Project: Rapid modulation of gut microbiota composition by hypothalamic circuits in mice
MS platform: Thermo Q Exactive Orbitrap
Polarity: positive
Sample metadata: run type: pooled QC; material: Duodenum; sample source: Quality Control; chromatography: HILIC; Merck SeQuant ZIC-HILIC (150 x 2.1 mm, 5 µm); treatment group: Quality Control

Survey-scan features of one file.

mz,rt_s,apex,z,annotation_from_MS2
84.064,13,2.9e6,-,
83.060,23,5.7e7,1,
81.045,26,1.5e7,1,
114.066,26,4.3e6,-,C4H8N3O+
114.066,39,4.4e6,-,
81.045,42,1.5e7,-,
83.060,45,6.6e7,-,
228.196,55,4.4e6,-,C13H26NO2+
244.190,55,3.5e6,-,C13H26NO3+
520.508,55,2.5e6,-,C34H66NO2+
84.064,62,5.9e6,-,
152.107,69,8.0e6,-,C9H14NO+
130.086,69,1.9e6,1,C6H12NO2+
81.045,72,8.6e6,-,
593.333,75,3.3e6,-,
275.142,79,1.0e7,-,
595.348,79,9.6e6,1,
261.126,82,2.7e6,1,
95.060,85,6.5e6,-,C5H7N2+
195.123,85,4.6e6,-,
140.107,85,1.9e6,-,C8H14NO+
233.095,89,1.1e7,-,C9H17N2O3S+
259.111,89,1.1e7,-,C11H19N2O3S+
226.143,89,7.8e6,-,C12H20NO3+
342.238,89,2.7e6,1,
332.163,89,2.3e6,-,
256.175,89,2.3e6,-,
238.143,89,2.0e6,-,
279.137,89,1.9e6,1,
245.149,89,1.9e6,-,
123.055,92,9.4e8,1,
219.080,92,1.1e8,-,C8H15N2O3S+
531.342,92,1.3e7,-,
124.052,92,7.1e6,-,
426.321,92,4.2e6,-,
205.064,95,6.1e6,1,C7H13N2O3S+
263.106,98,3.9e6,-,C10H19N2O4S+
385.244,98,1.8e6,1,
220.118,102,2.2e7,1,pantothenic acid; C9H17NO5 [M+H]+
340.084,102,2.0e6,1,C15H18NO6S+
81.045,105,1.4e7,-,
95.060,105,6.5e6,-,C5H7N2+
716.566,105,2.2e6,1,C40H77NO9 [M+H]+
486.238,108,6.1e6,1,
346.197,108,1.9e6,-,C15H28N3O6+
83.060,111,7.1e7,-,
153.066,111,2.7e7,1,
177.066,111,3.2e6,1,
373.208,111,2.8e6,1,C16H29N4O6+
81.045,115,1.4e7,-,C4H5N2+
203.102,115,1.2e7,1,
114.066,115,3.6e6,-,C4H8N3O+
330.202,115,2.5e6,1,
90.055,115,2.1e6,-,
300.191,118,2.3e6,-,
183.076,121,3.3e6,1,C8H11N2O3+
429.270,121,2.0e6,1,
249.090,125,3.4e6,1,C9H17N2O4S+
83.060,128,6.1e7,-,
534.259,128,3.1e6,1,C22H40N5O8S+
474.238,134,2.5e6,1,
274.139,134,1.9e6,1,
231.134,141,4.4e6,1,
456.281,141,2.9e6,1,
95.060,144,5.9e6,-,C5H7N2+
86.060,144,4.6e6,1,
345.176,154,1.6e7,1,
362.203,154,3.4e6,1,
170.081,158,4.7e6,1,C8H12NO3+
403.218,158,2.9e6,1,
224.083,158,2.1e6,1,C12H15ClNO+
132.102,158,1.9e6,-,
83.060,164,6.9e7,-,
150.058,164,6.5e6,-,
515.315,164,6.4e6,1,
483.342,164,4.9e6,1,
466.316,164,2.6e6,1,
498.288,164,2.2e6,1,
331.205,167,2.4e6,1,
217.118,171,4.4e6,1,
166.065,174,1.5e7,1,
81.045,174,1.4e7,-,
163.061,174,1.3e7,1,
164.054,174,8.7e6,1,
330.202,174,2.8e6,-,
325.212,174,1.9e6,1,
500.249,177,1.9e6,1,C24H38NO10+
156.077,180,8.4e6,1,C6H10N3O2+
326.378,180,4.6e6,1,
81.045,184,1.4e7,-,C4H5N2+
95.060,184,6.9e6,-,C5H7N2+
332.331,187,1.9e8,1,C23H42N [M]+
83.060,187,8.9e7,-,
304.300,190,5.0e8,1,C21H38N [M]+
531.310,193,1.2e7,1,C26H47N2O7S+
61.040,200,4.4e8,1,
121.072,200,6.3e7,-,
102.066,200,3.3e7,1,
62.037,200,4.1e6,-,
61.040,203,2.6e8,1,
284.331,203,7.2e6,1,C19H42N+
238.099,203,6.8e6,1,Ketamine; C13H16ClNO [M+H]+
95.060,210,6.5e6,-,
423.198,210,2.6e6,1,
83.060,213,6.3e7,-,
325.227,213,5.7e6,1,Denatonium; C21H29N2O [M]+
342.336,213,4.4e6,1,
242.284,213,3.3e6,1,
123.055,213,3.1e6,-,Nicotinamide; C6H6N2O [M+H]+
114.066,213,3.0e6,-,
228.268,213,2.3e6,1,
366.336,213,2.0e6,1,C23H44NO2+
81.045,216,1.4e7,-,
214.253,216,8.3e6,1,
258.279,216,2.4e6,-,
144.982,220,2.7e6,1,
148.043,223,2.3e7,1,C5H10NO2S+
230.248,223,4.6e6,-,
133.061,223,2.8e6,-,
414.372,223,1.8e6,1,
61.040,226,5.0e6,-,
200.237,226,3.4e6,-,
152.050,226,1.8e6,-,
430.404,229,2.7e6,1,
130.159,233,4.5e6,1,
238.099,236,3.1e6,1,Ketamine; C13H16ClNO [M+H]+
175.126,236,2.4e6,-,C8H19N2S+
517.330,246,1.7e7,1,
500.304,246,6.3e6,1,
190.159,246,5.0e6,1,C13H20N+
61.040,246,3.2e6,-,
178.134,256,2.3e6,1,
531.310,259,1.1e7,1,C26H47N2O7S+
268.104,265,1.2e7,1,Adenosine; C10H13N5O4 [M+H]+
148.042,269,7.9e6,-,C5H10NO2S+
137.039,269,2.5e6,1,
137.050,272,2.7e6,1,
137.046,275,5.7e8,1,
83.060,275,7.9e7,-,
273.084,275,4.1e7,1,C10H9N8O2+
81.045,275,1.5e7,1,
138.043,275,8.5e6,1,
344.315,275,5.6e6,1,
178.072,275,2.1e6,1,C7H8N5O+
95.060,278,6.7e6,-,C5H7N2+
114.066,278,3.5e6,-,
81.045,282,1.5e7,1,C4H5N2+
136.062,285,7.0e6,1,C5H6N5+
123.055,288,2.0e6,-,
189.087,291,9.4e6,1,
144.982,291,2.6e6,-,
130.050,291,2.0e6,1,C5H8NO3+
130.086,291,1.9e6,1,C6H12NO2+
148.043,295,1.1e7,-,C5H10NO2S+
226.144,295,6.3e6,1,C12H20NO3+
180.102,295,2.0e6,1,C10H14NO2+
377.145,301,7.9e6,1,Riboflavin; C17H20N4O6 [M+H]+
448.342,305,1.5e7,1,CAR 20:4; C27H45NO4 [M+H]+
454.389,305,1.2e7,1,C27H52NO4+
456.405,305,2.6e6,1,
428.373,308,3.6e7,1,
153.041,308,3.1e7,1,C5H5N4O2+
452.373,308,8.6e6,1,C27H50NO4+
450.358,308,1.8e6,1,
426.357,311,5.8e7,1,C25H48NO4+
194.067,311,4.2e6,1,
400.342,314,1.2e8,1,C23H46NO4+
83.060,314,9.2e7,-,
424.342,314,7.7e7,1,C25H46NO4+
398.326,314,2.2e7,1,C23H44NO4+
422.326,314,7.7e6,1,C25H44NO4+
95.060,314,6.6e6,-,C5H7N2+
414.357,314,2.4e6,1,CAR 17:0; C24H47NO4 [M+H]+
370.295,318,2.7e7,1,CAR 14:1; C21H39NO4 [M+H]+
382.295,318,2.3e7,1,C22H40NO4+
396.311,318,1.8e7,1,C23H42NO4+
386.326,318,7.0e6,-,C22H44NO4+
394.295,318,6.0e6,1,C23H40NO4+
372.310,321,4.2e7,1,CAR 14:0; C21H41NO4 [M+H]+
368.279,321,1.9e7,1,CAR 14:2; C21H37NO4 [M+H]+
83.060,324,7.6e7,-,
344.279,324,1.5e7,1,
148.043,324,6.8e6,-,
132.102,324,2.5e6,1,C6H14NO2+
114.066,324,2.4e6,-,
81.045,327,1.4e7,-,C4H5N2+
342.263,327,5.9e6,1,CAR 12:1; C19H35NO4 [M+H]+
182.154,334,7.2e6,1,C11H20NO+
316.248,334,4.9e6,1,CAR 10:0; C17H33NO4 [M+H]+
146.118,337,6.3e7,1,C7H16NO2+
150.091,337,3.4e6,1,
314.232,337,2.9e6,1,CAR 10:1; C17H31NO4 [M+H]+
83.060,350,7.1e7,-,
533.325,353,2.6e7,1,
113.107,353,4.5e6,-,
516.299,353,4.2e6,1,
514.283,363,6.7e6,1,
531.310,366,3.6e7,1,C26H47N2O7S+
114.066,366,2.3e6,-,
300.289,370,6.8e6,1,
